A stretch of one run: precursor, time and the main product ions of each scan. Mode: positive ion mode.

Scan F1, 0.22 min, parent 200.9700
84.960 [0.19] / 102.970 [0.04] / 116.988 [0.02] / 134.999 [0.23] / 141.102 [0.02] / 153.009 [0.12] /
162.994 [0.25] / 172.978 [0.07] / 190.988 [1.00] / 191.990 [0.10] / 200.973 [0.16]

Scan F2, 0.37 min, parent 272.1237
56.050 [0.11] / 70.065 [0.18] / 84.081 [0.11] / 99.044 [0.12] / 128.107 [0.29] / 140.095 [0.10] /
141.102 [0.18] / 153.102 [0.06] / 166.098 [0.05] / 178.098 [0.07] / 194.093 [0.13] / 212.103 [0.33] /
228.170 [0.21] / 236.104 [0.22] / 242.113 [0.27] / 254.113 [0.35] / 254.139 [0.09] / 272.122 [1.00]

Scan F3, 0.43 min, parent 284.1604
55.055 [0.05] / 70.065 [0.24] / 75.960 [0.04] / 84.081 [0.05] / 95.060 [0.24] / 101.060 [0.05] /
110.071 [0.06] / 112.087 [0.05] / 134.096 [0.05] / 152.056 [0.05] / 153.102 [0.36] / 168.113 [0.70] /
183.115 [0.05] / 214.119 [0.59] / 238.154 [0.09] / 265.130 [0.06] / 266.138 [0.04] / 284.159 [1.00]

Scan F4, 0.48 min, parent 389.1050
152.055 [0.04] / 227.140 [0.05] / 290.070 [0.04] / 329.084 [0.29] / 367.662 [0.04] / 389.104 [1.00]

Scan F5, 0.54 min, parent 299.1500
55.055 [0.02] / 70.066 [0.02] / 79.111 [0.01] / 145.997 [0.02] / 191.776 [0.02] / 205.003 [0.02] /
253.154 [0.02] / 282.140 [0.02] / 299.147 [1.00]

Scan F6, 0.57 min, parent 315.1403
123.043 [0.05] / 185.128 [0.06] / 297.131 [0.06] / 315.141 [1.00]

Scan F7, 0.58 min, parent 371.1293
62.090 [0.04] / 84.081 [0.04] / 84.933 [0.05] / 116.071 [0.05] / 156.155 [0.05] / 172.879 [0.06] /
192.067 [0.07] / 203.985 [0.05] / 205.047 [0.92] / 227.102 [0.11] / 249.782 [0.05] / 266.076 [0.64] /
339.105 [0.52] / 371.130 [1.00]

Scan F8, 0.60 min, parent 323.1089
70.065 [0.08] / 71.926 [0.06] / 84.081 [0.05] / 108.973 [0.05] / 116.071 [0.09] / 142.072 [0.06] /
227.102 [0.11] / 275.850 [0.05] / 323.110 [1.00]

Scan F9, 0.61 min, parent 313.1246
50.895 [0.03] / 51.958 [0.03] / 54.975 [0.03] / 60.078 [0.03] / 116.978 [0.04] / 151.037 [0.06] /
222.074 [0.08] / 246.748 [0.04] / 253.156 [0.05] / 313.125 [1.00]

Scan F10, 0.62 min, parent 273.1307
141.173 [0.06] / 153.066 [0.11] / 171.076 [0.10] / 196.251 [0.06] / 205.100 [0.07] / 273.131 [1.00]

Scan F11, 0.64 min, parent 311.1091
105.988 [0.07] / 118.020 [0.07] / 222.073 [0.09] / 231.031 [0.07] / 244.047 [0.07] / 311.110 [1.00]

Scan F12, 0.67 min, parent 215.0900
84.960 [0.51] / 87.044 [0.20] / 113.060 [0.39] / 130.038 [0.24] / 158.928 [0.26] / 159.065 [0.28] /
167.070 [0.24] / 176.938 [0.45] / 184.008 [0.24] / 185.048 [0.28] / 204.934 [0.24] / 215.089 [1.00]

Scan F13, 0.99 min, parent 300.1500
126.047 [0.09] / 281.135 [0.24] / 300.149 [1.00]

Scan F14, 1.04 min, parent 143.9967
56.965 [0.04] / 71.049 [0.18] / 83.883 [0.03] / 84.960 [1.00] / 85.029 [0.04] / 85.065 [0.05] /
97.008 [0.03] / 97.065 [0.03] / 97.101 [0.02] / 102.970 [0.19] / 107.085 [0.05] / 120.024 [0.20] /
120.981 [0.05] / 122.019 [0.42] / 125.096 [0.04] / 134.012 [0.05]

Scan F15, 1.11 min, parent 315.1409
51.918 [0.06] / 162.933 [0.07] / 297.131 [0.09] / 315.141 [1.00]

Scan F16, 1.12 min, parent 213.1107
70.066 [0.11] / 88.076 [0.08] / 112.087 [0.09] / 125.060 [0.13] / 151.039 [0.10] / 153.092 [0.06] /
165.055 [0.07] / 174.825 [0.06] / 195.101 [0.09] / 195.148 [0.08] / 213.109 [1.00]

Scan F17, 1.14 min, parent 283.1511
55.032 [0.01] / 83.061 [0.02] / 195.097 [0.02] / 249.934 [0.02] / 265.142 [0.02] / 283.152 [1.00]

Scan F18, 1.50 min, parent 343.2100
123.108 [0.05] / 181.049 [0.06] / 222.969 [0.09] / 294.675 [0.05] / 304.693 [0.05] / 320.904 [0.06] /
343.210 [1.00]

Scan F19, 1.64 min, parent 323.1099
124.108 [0.05] / 304.039 [0.05] / 305.135 [0.17] / 323.109 [1.00]

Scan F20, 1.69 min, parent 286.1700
112.091 [0.06] / 267.156 [0.36] / 286.170 [1.00]

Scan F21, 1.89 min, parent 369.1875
86.922 [0.05] / 89.009 [0.05] / 299.929 [0.05] / 369.189 [1.00]

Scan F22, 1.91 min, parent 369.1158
70.066 [0.08] / 109.026 [0.09] / 110.851 [0.09] / 169.807 [0.10] / 240.844 [0.10] / 369.116 [1.00]

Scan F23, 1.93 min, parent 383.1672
368.908 [0.05] / 383.167 [1.00]

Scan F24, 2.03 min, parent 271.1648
81.033 [0.05] / 136.075 [0.06] / 271.165 [1.00]

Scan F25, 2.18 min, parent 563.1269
98.976 [0.30] / 143.002 [0.18] / 158.996 [0.50] / 161.012 [0.37] / 170.996 [0.17] / 177.007 [0.34] /
185.012 [0.31] / 189.007 [0.34] / 201.007 [0.32] / 203.022 [0.15] / 219.018 [0.85] / 237.028 [0.63] /
259.049 [0.14] / 283.049 [0.15] / 298.035 [0.13] / 403.092 [0.58] / 427.090 [0.15] / 517.124 [1.00]

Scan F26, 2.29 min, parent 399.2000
244.042 [0.04] / 313.714 [0.05] / 376.289 [0.05] / 399.200 [1.00]

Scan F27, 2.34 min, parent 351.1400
167.070 [0.21] / 193.086 [0.22] / 196.087 [0.10] / 197.096 [0.10] / 204.078 [0.10] / 205.085 [0.25] /
207.081 [0.10] / 211.112 [0.33] / 227.107 [0.12] / 237.091 [0.11] / 239.107 [0.92] / 255.101 [0.31] /
283.096 [0.94] / 284.101 [0.11] / 303.122 [0.21] / 315.123 [0.80] / 333.132 [0.30] / 351.141 [1.00]

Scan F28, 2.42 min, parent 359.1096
64.899 [0.06] / 64.919 [0.06] / 123.044 [0.07] / 146.117 [0.09] / 162.029 [0.16] / 178.796 [0.06] /
359.109 [1.00]

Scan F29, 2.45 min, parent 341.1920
67.091 [0.01] / 96.081 [0.02] / 124.075 [0.03] / 125.060 [0.02] / 137.060 [0.02] / 301.073 [0.02] /
323.147 [0.03] / 323.199 [0.02] / 341.194 [1.00]

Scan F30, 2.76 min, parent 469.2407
123.055 [0.06] / 156.010 [0.03] / 169.061 [0.06] / 191.081 [0.05] / 202.774 [0.04] / 301.071 [0.03] /
383.851 [0.04] / 424.129 [0.04] / 469.242 [1.00]

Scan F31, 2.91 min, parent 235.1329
81.070 [0.42] / 93.070 [0.29] / 105.070 [0.21] / 109.065 [0.44] / 121.065 [1.00] / 127.076 [0.23] /
135.080 [0.24] / 147.117 [0.26] / 157.101 [0.32] / 171.117 [0.38] / 175.076 [0.21] / 175.112 [0.68] /
189.127 [0.47] / 191.082 [0.26] / 199.112 [0.42] / 217.098 [0.39] / 217.123 [0.84] / 235.130 [0.83]

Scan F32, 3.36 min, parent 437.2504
83.049 [0.48] / 95.049 [0.56] / 97.065 [0.57] / 99.044 [1.00] / 107.085 [0.50] / 109.065 [0.78] /
119.139 [0.41] / 123.081 [0.72] / 125.060 [0.40] / 127.074 [0.44] / 137.060 [0.50] / 153.091 [0.53] /
169.905 [0.39] / 217.085 [0.48] / 312.301 [0.55] / 419.244 [0.82]

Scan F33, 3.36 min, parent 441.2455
81.070 [0.02] / 99.044 [0.05] / 107.086 [0.03] / 109.065 [0.04] / 123.081 [0.04] / 125.096 [0.04] /
153.092 [0.03] / 247.021 [0.03] / 323.186 [0.03] / 367.211 [0.04] / 441.251 [1.00]

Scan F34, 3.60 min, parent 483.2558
75.007 [0.43] / 95.086 [0.58] / 109.065 [0.88] / 110.072 [0.47] / 123.042 [0.70] / 135.081 [0.83] /
167.069 [0.50] / 204.259 [0.48] / 223.093 [0.80] / 224.989 [0.46] / 225.108 [0.54] / 267.121 [1.00] /
297.129 [0.58] / 367.173 [0.89] / 383.203 [0.85]

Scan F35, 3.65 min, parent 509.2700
65.068 [0.06] / 95.049 [0.08] / 99.044 [0.07] / 111.080 [0.07] / 124.077 [0.07] / 135.080 [0.07] /
137.061 [0.10] / 145.101 [0.07] / 165.091 [0.09] / 167.069 [0.07] / 181.050 [0.14] / 195.102 [0.08] /
204.086 [0.09] / 251.127 [0.10] / 491.263 [0.09] / 509.270 [1.00]

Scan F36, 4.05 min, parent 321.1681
81.070 [0.05] / 93.070 [0.05] / 95.049 [0.05] / 95.086 [0.10] / 99.044 [0.12] / 105.070 [0.05] /
107.085 [0.10] / 109.065 [0.11] / 109.101 [0.05] / 119.085 [0.05] / 123.080 [0.10] / 135.080 [0.09] /
145.101 [0.05] / 149.096 [0.05] / 161.096 [0.05] / 163.111 [0.05] / 303.158 [0.13] / 321.167 [1.00]

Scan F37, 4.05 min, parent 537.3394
71.049 [0.07] / 97.065 [0.08] / 107.048 [0.07] / 107.085 [0.14] / 109.065 [0.14] / 123.081 [0.07] /
125.096 [0.09] / 127.112 [0.14] / 135.080 [0.07] / 137.060 [0.07] / 149.096 [0.08] / 153.091 [0.10] /
163.075 [0.07] / 163.111 [0.07] / 165.091 [0.10] / 181.049 [0.09] / 277.958 [0.07] / 537.333 [1.00]

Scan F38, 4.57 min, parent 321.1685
81.070 [0.28] / 85.065 [0.14] / 93.070 [0.32] / 95.049 [0.27] / 95.086 [0.26] / 99.044 [0.15] /
107.086 [0.15] / 109.065 [0.26] / 121.101 [0.26] / 123.080 [0.16] / 131.086 [0.25] / 133.102 [0.14] /
135.081 [0.13] / 149.096 [0.14] / 205.121 [0.18] / 303.159 [0.14] / 303.195 [0.27] / 321.168 [1.00]

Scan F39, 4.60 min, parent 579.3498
59.050 [0.07] / 77.992 [0.06] / 93.070 [0.07] / 95.086 [0.07] / 97.064 [0.07] / 107.086 [0.09] /
109.065 [0.07] / 121.833 [0.06] / 123.081 [0.10] / 124.075 [0.07] / 125.096 [0.10] / 161.096 [0.07] /
165.090 [0.07] / 301.754 [0.07] / 437.256 [0.10] / 463.268 [0.12] / 521.308 [0.10] / 579.355 [1.00]

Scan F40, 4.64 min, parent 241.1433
67.055 [0.13] / 69.070 [0.35] / 79.054 [0.16] / 81.070 [0.36] / 93.070 [0.40] / 95.085 [0.17] /
97.065 [0.22] / 97.101 [0.19] / 107.085 [0.16] / 121.101 [0.57] / 131.086 [0.21] / 139.112 [0.62] /
149.096 [0.18] / 167.107 [0.07] / 171.117 [0.07] / 199.149 [0.07] / 203.127 [0.33] / 241.141 [1.00]

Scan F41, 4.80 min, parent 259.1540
57.034 [0.20] / 67.055 [0.13] / 69.070 [0.34] / 79.054 [0.12] / 81.070 [0.43] / 93.070 [0.36] /
95.086 [0.23] / 97.065 [0.20] / 97.101 [0.30] / 107.086 [0.11] / 111.117 [0.11] / 121.101 [0.83] /
131.086 [0.12] / 139.112 [1.00] / 149.096 [0.12] / 185.118 [0.15] / 203.128 [0.90] / 259.150 [0.55]

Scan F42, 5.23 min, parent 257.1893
67.055 [0.32] / 81.070 [0.38] / 83.086 [0.28] / 95.085 [0.55] / 105.070 [0.30] / 109.101 [0.45] /
119.085 [0.28] / 133.101 [0.17] / 145.101 [0.38] / 147.116 [0.58] / 149.132 [0.27] / 157.101 [0.17] /
161.133 [0.34] / 169.101 [0.15] / 171.117 [0.16] / 175.148 [0.15] / 197.132 [0.15] / 257.192 [1.00]

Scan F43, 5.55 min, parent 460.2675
69.034 [0.06] / 81.070 [0.04] / 83.049 [0.03] / 93.070 [0.04] / 95.086 [0.03] / 97.101 [0.03] /
99.044 [0.03] / 107.085 [0.08] / 109.101 [0.04] / 119.086 [1.00] / 120.089 [0.04] / 125.096 [0.05] /
133.065 [0.03] / 135.080 [0.25] / 144.065 [0.05] / 162.076 [0.06] / 298.274 [0.20]

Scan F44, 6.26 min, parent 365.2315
67.055 [0.22] / 71.086 [0.43] / 81.070 [0.60] / 93.070 [0.23] / 95.049 [0.20] / 95.086 [0.41] /
99.080 [0.20] / 107.085 [0.47] / 109.065 [0.16] / 109.101 [0.23] / 111.080 [0.18] / 123.080 [0.20] /
133.101 [0.19] / 147.080 [0.16] / 151.112 [0.17] / 193.122 [0.45] / 291.195 [0.25] / 365.229 [1.00]

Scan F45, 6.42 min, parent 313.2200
55.055 [0.02] / 57.034 [0.07] / 57.070 [0.27] / 67.055 [0.05] / 69.070 [0.05] / 71.086 [0.21] /
79.054 [0.03] / 81.070 [0.39] / 83.086 [0.09] / 85.065 [0.03] / 85.101 [0.15] / 95.086 [0.16] /
97.101 [0.04] / 107.049 [0.05] / 109.101 [0.07] / 133.101 [0.02] / 159.117 [0.09] / 313.216 [1.00]

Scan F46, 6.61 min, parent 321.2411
55.055 [0.08] / 57.070 [0.07] / 67.055 [0.10] / 71.086 [0.11] / 81.070 [0.35] / 93.070 [0.09] /
95.049 [0.09] / 95.086 [0.26] / 107.086 [0.22] / 109.065 [0.11] / 109.101 [0.09] / 121.064 [0.08] /
121.101 [0.10] / 135.117 [0.08] / 151.111 [0.07] / 163.112 [0.08] / 303.230 [0.10] / 321.240 [1.00]

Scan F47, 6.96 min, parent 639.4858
321.210 [0.39] / 322.212 [0.03] / 339.221 [1.00] / 340.223 [0.09] / 357.231 [0.64] / 358.235 [0.05] /
375.242 [0.07] / 639.488 [0.06]

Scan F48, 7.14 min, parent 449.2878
67.055 [0.08] / 69.070 [0.07] / 71.086 [0.11] / 81.070 [0.09] / 95.085 [0.11] / 107.086 [0.12] /
109.101 [0.09] / 123.080 [0.09] / 133.101 [0.07] / 175.111 [0.07] / 202.059 [0.08] / 297.000 [0.07] /
383.034 [0.07] / 449.287 [1.00]

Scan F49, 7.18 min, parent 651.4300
351.161 [0.11] / 353.177 [0.34] / 369.173 [0.05] / 370.191 [0.05] / 371.188 [1.00] / 372.192 [0.11] /
651.429 [0.03]

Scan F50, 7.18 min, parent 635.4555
337.205 [0.47] / 338.205 [0.03] / 355.216 [1.00] / 356.221 [0.07] / 373.227 [0.14] / 635.459 [0.10]

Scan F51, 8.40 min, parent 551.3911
57.923 [0.05] / 75.015 [0.05] / 93.913 [0.07] / 216.832 [0.07] / 511.291 [0.06] / 551.392 [1.00]

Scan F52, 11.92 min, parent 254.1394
69.070 [0.08] / 117.959 [0.12] / 135.970 [0.11] / 172.087 [0.11] / 213.114 [0.26] / 220.883 [0.16] /
230.891 [0.07] / 254.140 [1.00]

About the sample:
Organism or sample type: Homo sapiens
MS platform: Q Exactive
Preparation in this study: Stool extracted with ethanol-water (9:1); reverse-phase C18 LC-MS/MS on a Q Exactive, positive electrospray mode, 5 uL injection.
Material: stool
Time: visit 2
Extract: ethanol-water (9:1)
Treatment: sleep restriction/sleep loss
Method: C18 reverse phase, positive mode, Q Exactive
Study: ONR Primary - Stool
Tags: metabolomics, GNPS, Humans, Sleep
